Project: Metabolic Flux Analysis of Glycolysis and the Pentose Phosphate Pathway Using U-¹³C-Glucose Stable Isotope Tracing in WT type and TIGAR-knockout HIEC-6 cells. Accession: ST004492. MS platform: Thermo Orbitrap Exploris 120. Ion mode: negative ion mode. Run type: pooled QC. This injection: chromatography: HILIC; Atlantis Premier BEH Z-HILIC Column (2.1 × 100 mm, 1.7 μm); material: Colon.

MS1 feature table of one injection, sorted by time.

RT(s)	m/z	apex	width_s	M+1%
349	146.9874	1.2e5	8	-
349	462.9000	1.2e5	3	-
349	421.0643	5.5e5	2	-
349	329.9873	5.3e5	3	-
349	308.0054	5.1e5	3	-
349	427.9648	4.2e5	3	-
349	192.0181	3.7e5	2	-
349	191.0196	3.2e5	9	-
349	135.0424	3.2e5	3	-
349	525.9419	2.6e5	3	-
349	405.9823	2.6e5	2	-
349	541.0236	2.5e5	2	-
349	120.9809	2.5e5	2	-
349	356.9996	2.5e5	3	-
349	179.8921	2.2e5	5	-
349	639.0000	2.2e5	2	-
349	519.0402	2.1e5	2	-
349	232.0105	1.9e5	2	-
349	289.9948	1.7e5	2	-
349	99.9258	1.7e5	5	-
349	351.9688	1.6e5	1	-
349	309.9538	1.5e5	3	-
349	364.9229	1.5e5	2	-
349	560.8769	1.5e5	2	-
349	121.0349	1.3e5	10	-
349	582.8584	1.3e5	3	-
349	449.9462	1.3e5	2	-
349	356.9319	1.2e5	2	-
350	338.9886	6.6e5	12	-
350	374.9426	4.4e5	6	-
350	166.0179	1.8e5	2	-
350	645.8999	1.7e5	3	-
350	356.9532	1.5e5	3	-
350	266.9214	1.3e5	3	-
350	497.1014	2.9e5	3	-
351	339.9434	7.0e5	2	-
351	140.0118	5.1e5	3	-
351	240.0183	4.7e5	2	-
351	275.8719	3.4e5	8	-
351	275.9817	2.0e5	2	-
351	176.0564	1.9e5	2	-
351	270.0029	2.2e5	25	-
351	219.0622	2.1e5	2	-
351	276.8694	1.4e5	5	-
351	233.0778	1.3e5	2	-
352	117.9286	5.1e5	4	-
352	352.8493	3.1e5	4	23
352	662.9891	1.4e5	2	-
352	419.9873	1.3e5	6	-
352	467.0910	8.3e5	3	17
352	256.8616	5.6e5	6	-
352	85.0294	2.1e5	3	-
352	129.0190	1.8e5	2	-
353	295.8312	1.0e6	11	-
353	334.8390	1.9e5	7	36
353	589.7588	1.5e5	7	-
353	111.0087	4.1e5	2	-
353	165.0192	3.7e5	3	-
353	112.0516	2.6e5	65	-
353	121.0295	2.5e5	3	-
353	447.0900	1.2e5	2	-
354	154.9655	5.5e5	3	-
354	316.7790	1.7e5	9	-
354	259.0223	7.2e5	3	8
354	238.9109	1.3e5	17	-
354	371.8229	1.2e5	8	-
355	289.0329	9.3e5	3	-
355	388.9581	6.4e5	3	15
355	71.0138	3.0e5	2	-
355	118.9269	2.0e5	7	-
355	238.9687	1.4e5	30	-
355	191.9838	3.8e5	149	-
355	99.9257	2.1e5	6	-
356	138.9706	5.8e5	3	-
356	276.8206	3.6e5	11	-
356	94.9808	2.5e5	3	-
356	362.0504	1.4e5	3	-
356	260.8923	1.3e5	9	-
357	296.8293	3.4e5	10	-
357	89.0244	3.1e5	8	-
357	145.0268	2.5e5	3	-
357	287.9854	1.8e5	2	-
357	277.8205	1.4e5	9	-
357	292.8367	3.6e5	12	-
357	272.8481	1.3e5	12	-
358	218.8580	1.3e5	15	-
358	93.0206	8.1e5	3	-
358	218.8522	7.1e5	13	-
358	135.0424	2.3e5	3	-
358	161.0217	2.2e5	3	-
358	372.8080	1.3e5	9	-
359	289.0330	8.4e5	3	11
359	388.9582	4.8e5	2	20
359	269.9160	2.5e5	3	-
359	215.8594	1.9e5	13	-
359	365.1201	1.3e5	3	-
359	440.1323	8.7e5	3	21
359	350.8604	4.0e5	6	-
359	288.9771	2.6e5	3	-
359	540.0574	2.5e5	3	33
359	219.5624	2.3e5	3	-
359	270.8887	2.0e5	12	-
359	74.0247	1.9e5	5	-
360	351.1044	3.4e5	3	-
360	453.0756	1.6e5	3	-
360	145.0619	1.6e5	3	-
360	203.0673	6.2e5	3	11
360	402.9948	2.3e5	5	-
360	314.9302	2.2e5	12	19
360	302.9927	1.9e5	3	-
360	273.8830	7.9e5	12	6
360	274.8806	3.3e5	11	-
360	282.9576	1.6e5	14	-
361	236.9710	8.0e5	31	-
361	132.0302	6.2e5	1	-
361	319.0436	5.6e5	3	8
361	88.0403	1.9e5	29	-
361	274.9612	1.9e5	2	-
361	101.0608	1.7e5	25	-
362	115.0036	2.8e5	4	-
362	175.0360	2.5e5	2	-
362	236.9774	1.9e5	51	-
362	93.0206	8.7e5	2	-
362	196.9100	3.3e5	11	-
362	145.0268	2.8e5	2	-
362	160.0377	2.6e5	2	-
362	161.0216	1.8e5	2	-
362	133.0268	1.8e5	2	-
362	250.9760	1.4e5	2	-
362	119.0236	1.4e5	2	-
362	117.0203	1.4e5	3	-
362	317.0576	1.2e5	3	-
362	298.1296	1.2e5	5	-
362	136.0265	1.2e5	2	-
363	99.9256	2.7e5	8	-
363	116.9315	2.2e5	2	-
363	195.0509	1.7e5	5	-
363	154.9473	1.5e5	12	-
363	133.0142	8.5e5	7	6
363	115.0037	3.5e5	5	-
363	280.0355	1.7e5	5	-
364	536.0687	8.5e5	2	16
364	242.0798	5.1e5	5	8
364	154.0622	1.7e5	11	-
364	89.0244	3.4e5	66	-
365	114.9340	6.0e5	2	-
365	99.9256	3.1e5	2	-
365	197.9030	1.5e5	10	-
365	196.9034	1.1e6	11	-
365	118.9269	3.4e5	17	-
365	190.9859	1.9e5	29	-
365	482.1019	1.4e5	2	-
365	237.9525	1.4e5	11	-
366	236.9528	8.3e5	10	-
366	177.9030	3.5e5	11	-
366	328.9174	1.7e5	6	-
366	114.9341	5.8e5	7	-
366	319.0435	3.6e5	3	-
366	304.9790	3.1e5	11	28
366	284.9195	2.4e5	9	18
366	177.8953	2.0e5	11	-
366	145.0268	3.0e5	2	-
366	84.9906	2.6e5	2	-
366	161.0216	2.3e5	2	-
366	327.9194	1.4e5	3	-
366	349.0540	1.3e5	2	-
366	119.0237	1.3e5	1	-
366	118.9327	1.2e5	17	-
367	358.9476	1.0e6	1	-
367	256.8615	3.3e5	4	-
367	271.9994	2.2e5	4	-
367	418.9689	2.0e5	2	-
367	137.8918	1.9e5	20	-
367	112.9856	1.3e5	50	-
367	356.9895	2.6e5	2	-
367	268.9158	2.4e5	3	-
367	275.8720	1.8e5	4	-
367	336.8782	1.6e5	4	-
367	293.8366	1.4e5	4	-
368	135.8948	5.1e5	16	-
368	178.8440	2.7e5	8	-
368	132.9002	2.3e5	18	-
368	272.8293	1.4e5	3	-
368	569.0160	1.4e5	3	-
368	633.0451	1.2e5	3	-
368	180.8826	1.0e6	2	-
368	198.8811	6.2e5	3	-
368	276.8420	5.8e5	2	-
368	611.0639	5.7e5	2	24
368	98.9643	5.5e5	2	-
368	97.9594	4.9e5	3	-
368	177.8881	4.5e5	2	-
368	336.8579	3.3e5	2	-
368	213.8987	3.1e5	3	-
368	377.9935	2.8e5	2	-
368	176.9169	2.8e5	2	-
368	349.8117	2.8e5	2	-
368	195.9268	2.7e5	2	-
368	236.8835	2.6e5	2	-
368	180.8420	2.4e5	6	-
368	156.9268	2.1e5	3	-
368	79.9573	2.0e5	3	-
368	523.0480	1.8e5	3	-
368	168.9110	1.7e5	3	-
368	251.8452	1.7e5	2	-
368	118.9420	1.3e5	3	-
368	370.7957	1.3e5	2	-
368	159.9392	1.2e5	12	-
368	250.8471	1.2e5	2	-
369	174.9374	1.1e6	3	-
369	99.9257	4.4e5	12	-
369	145.0268	4.1e5	2	-
369	84.9906	3.5e5	3	-
369	181.8782	3.0e5	2	-
369	80.0016	2.9e5	4	-
369	118.0159	2.3e5	3	-
369	146.0346	1.9e5	4	-
369	203.0817	1.8e5	6	-
369	117.0208	1.6e5	3	-
369	218.9051	1.6e5	3	-
369	274.8629	1.6e5	2	-
369	109.0156	1.6e5	4	-
369	371.7939	1.5e5	2	-
369	212.9009	1.3e5	3	-
369	273.8269	1.2e5	2	-
369	256.8523	1.2e5	2	-
369	276.8205	8.1e5	4	-
369	316.7790	6.7e5	3	-
369	278.8096	3.8e5	3	-
369	160.0376	3.8e5	3	-
369	96.0203	3.0e5	3	-
369	133.0268	2.8e5	2	-
369	161.0216	2.7e5	3	-
369	116.9309	2.7e5	3	-
369	317.7792	2.5e5	3	-
369	252.9147	2.3e5	3	-
369	144.0316	2.2e5	4	-
369	121.0156	2.2e5	2	-
369	250.9758	1.6e5	3	-
369	318.8674	1.6e5	4	-
369	243.0177	1.2e5	2	-
369	218.8522	1.0e6	5	6
369	199.8510	8.0e5	5	-
369	292.8366	7.9e5	4	-
369	197.8947	4.6e5	4	17
369	372.8085	2.6e5	2	26
369	277.8205	2.3e5	4	-
369	215.8594	2.2e5	5	-
369	200.8511	1.8e5	2	-
369	200.9451	1.7e5	4	-
369	352.8494	1.5e5	3	-
369	354.7979	1.5e5	2	-
369	334.8390	1.3e5	4	-
369	374.9425	1.2e5	4	-
370	588.0748	1.1e6	3	20
370	119.0237	1.9e5	3	-
371	236.9528	8.6e5	26	-
371	273.8829	7.7e5	6	-
371	177.9030	3.8e5	26	-
371	274.8804	3.7e5	6	-
371	141.0169	1.1e6	30	-
371	114.9341	5.5e5	7	-
371	196.9101	3.5e5	7	-
371	350.8604	3.2e5	6	23
371	213.9082	2.4e5	6	-
371	194.9151	1.8e5	7	-
371	194.8940	1.8e5	6	-
372	98.9490	2.9e5	32	-
372	270.8887	2.1e5	6	-
372	194.8964	1.5e5	6	-
372	174.9008	1.3e5	5	-
372	154.9473	1.8e5	6	-
372	197.9029	1.5e5	7	-
372	282.9576	1.3e5	5	-
373	314.9302	2.3e5	8	21
373	93.0206	8.1e5	2	-
373	145.0268	2.8e5	2	-
373	160.0376	2.4e5	2	-
373	133.0268	2.0e5	2	-
373	161.0217	2.0e5	2	-
373	80.0016	1.9e5	2	-
373	118.0159	1.5e5	2	-
373	481.9986	4.7e5	15	-
373	259.0223	2.9e5	3	-
373	194.9175	1.8e5	6	-
375	275.0884	3.6e5	3	-
375	682.8650	4.1e5	11	-
375	218.8580	1.4e5	13	-
376	583.8897	2.7e5	9	48
376	622.8857	1.5e5	7	68
376	352.8490	1.5e5	6	-
376	236.9027	1.3e5	4	-
376	616.4035	1.3e5	6	-
376	201.0709	5.9e5	6	-
376	621.9290	5.8e5	6	-
376	280.4503	5.7e5	6	-
376	194.9014	5.3e5	4	-
376	481.9417	5.3e5	6	-
376	562.4074	3.9e5	4	-
376	256.8616	3.9e5	6	-
376	647.9167	2.9e5	7	-
376	203.0232	2.9e5	6	-
376	659.8844	2.5e5	8	-
376	567.4140	1.9e5	4	-
376	605.4130	1.9e5	6	-
376	565.9013	1.7e5	7	-
376	876.3799	1.6e5	3	-
376	898.3577	1.3e5	3	60
376	119.0237	1.2e5	2	-
376	815.9047	1.2e5	4	-
376	466.0019	1.2e5	5	-
377	197.8949	8.7e5	6	12
377	516.9730	8.5e5	3	44
377	482.9396	7.9e5	6	31
377	410.9139	6.6e5	4	24
377	544.9338	4.7e5	4	-
377	191.0197	4.4e5	5	-
377	622.9275	4.4e5	6	62
377	218.9421	3.9e5	14	-
377	84.9906	3.7e5	3	-
377	145.0268	3.3e5	3	-
377	160.0377	3.2e5	3	-
377	573.8961	2.9e5	7	56
377	605.9133	2.8e5	5	29
377	826.8930	2.6e5	3	123
377	96.0203	2.6e5	3	-
377	135.0426	2.4e5	4	-
377	198.8931	2.4e5	5	-
377	133.0267	2.1e5	8	-
377	265.1478	2.1e5	4	-
377	594.4211	2.0e5	6	90
377	809.4216	1.8e5	4	-
377	603.9561	1.6e5	5	-
377	565.9547	1.6e5	4	-
377	302.0518	1.6e5	5	-
377	887.3711	1.5e5	4	60
377	844.8642	1.5e5	4	-
377	604.9129	1.3e5	6	-
377	539.4521	1.3e5	3	61
377	855.8534	1.3e5	4	-
377	109.0155	1.2e5	3	-
377	500.9505	1.2e5	6	-
377	622.3855	1.2e5	8	-
377	280.9493	1.1e6	6	26
377	275.0173	9.8e5	7	-
377	203.0867	8.7e5	11	-
377	545.4330	8.6e5	4	81
377	625.9351	5.0e5	6	25
377	660.8829	4.7e5	9	39
377	427.8513	4.7e5	6	24
377	528.9573	3.9e5	4	46
377	304.9790	3.8e5	26	-
377	534.4476	3.7e5	4	51
377	809.9206	3.5e5	4	88
377	563.4058	3.1e5	5	36
377	275.8719	3.0e5	7	-
377	338.9887	2.9e5	5	-
377	528.4610	2.7e5	3	-
377	781.4576	2.6e5	2	71
377	820.9100	2.3e5	5	94
377	792.4478	2.3e5	3	58
377	816.4032	2.0e5	4	68
377	837.8827	1.9e5	4	125
377	555.9257	1.9e5	4	-
377	543.9439	1.9e5	5	-
377	798.4308	1.8e5	5	-
377	111.0088	1.7e5	5	-
377	1034.9551	1.5e5	3	-
377	869.8970	1.3e5	3	85
377	566.9136	1.2e5	5	-
377	203.0740	1.2e5	8	-
377	584.8878	7.0e5	10	-
377	217.0029	6.7e5	14	-
377	609.9607	5.5e5	7	26
377	556.4241	4.0e5	6	55
377	798.9301	3.6e5	4	68
377	549.9407	3.3e5	4	37
377	264.4737	3.2e5	4	-
377	179.8844	3.1e5	4	-
377	482.9965	2.8e5	21	-
377	533.9481	2.4e5	4	-
377	535.9491	1.4e5	4	-
377	858.9061	1.2e5	5	70
378	374.9425	4.4e5	5	18
378	481.0006	4.1e5	24	-
378	296.8200	3.8e5	6	27
378	538.9520	2.3e5	4	36
378	176.8899	1.8e5	4	-
378	525.0059	1.4e5	4	-
378	334.8388	1.3e5	5	-
378	437.9916	8.8e5	3	28
378	447.0627	2.5e5	5	-
378	202.0262	2.1e5	8	-
378	303.0834	2.1e5	3	-
378	143.9156	2.0e5	14	-
378	426.8537	1.9e5	6	-
378	573.3966	1.7e5	6	-
378	546.9347	1.5e5	5	-
378	113.0357	1.3e5	4	-
378	758.4774	1.2e5	3	-
